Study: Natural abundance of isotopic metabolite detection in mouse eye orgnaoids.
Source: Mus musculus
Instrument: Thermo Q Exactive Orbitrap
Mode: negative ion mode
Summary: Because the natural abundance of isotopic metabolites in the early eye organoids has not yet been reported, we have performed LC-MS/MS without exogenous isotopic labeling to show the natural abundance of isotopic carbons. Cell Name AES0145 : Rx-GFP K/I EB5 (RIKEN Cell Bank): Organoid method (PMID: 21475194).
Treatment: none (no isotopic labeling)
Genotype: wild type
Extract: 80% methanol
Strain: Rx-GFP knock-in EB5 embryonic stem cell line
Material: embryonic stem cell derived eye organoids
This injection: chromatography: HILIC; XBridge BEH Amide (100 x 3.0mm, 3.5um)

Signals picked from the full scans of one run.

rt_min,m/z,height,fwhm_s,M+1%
4.95,133.9917,1.6e5,31,-
4.95,231.0619,1.3e5,31,-
4.95,130.0509,1.2e5,15,-
4.95,129.0193,8.9e4,60,-
4.95,123.0483,5.9e4,90,-
4.98,91.0510,8.2e5,23,-
4.98,117.0192,2.1e5,92,-
4.98,135.9709,1.6e5,67,-
4.98,247.1198,1.3e5,53,-
4.98,171.1026,1.1e5,93,-
4.98,131.0444,9.6e4,68,-
4.98,162.0561,8.6e4,106,-
4.98,253.2172,8.0e4,95,-
4.98,171.0668,5.5e4,13,-
4.98,138.9528,5.4e4,43,-
4.98,336.2229,5.3e4,88,-
4.98,135.0499,5.3e4,18,-
5.01,89.0474,2.7e5,23,-
5.01,130.0828,9.6e4,10,-
5.03,83.0253,8.9e5,7,-
5.03,109.0406,6.3e5,30,-
5.03,241.0827,6.0e5,65,-
5.03,124.0515,4.2e5,12,-
5.03,107.0365,2.6e5,8,-
5.03,118.0411,2.3e5,92,-
5.03,120.0567,2.1e5,10,-
5.03,145.0517,2.0e5,7,-
5.03,132.0566,1.9e5,10,-
5.03,172.9579,1.5e5,15,-
5.03,82.0413,1.5e5,7,-
5.03,148.0517,1.2e5,8,-
5.03,130.0411,1.1e5,13,-
5.03,123.0563,1.0e5,48,-
5.03,133.0518,1.0e5,10,-
5.03,112.0404,1.0e5,93,-
5.03,108.0570,9.2e4,8,-
5.03,163.0628,9.1e4,10,-
5.03,134.0359,8.9e4,13,-
5.03,227.2015,8.9e4,93,-
5.03,120.0665,8.2e4,65,-
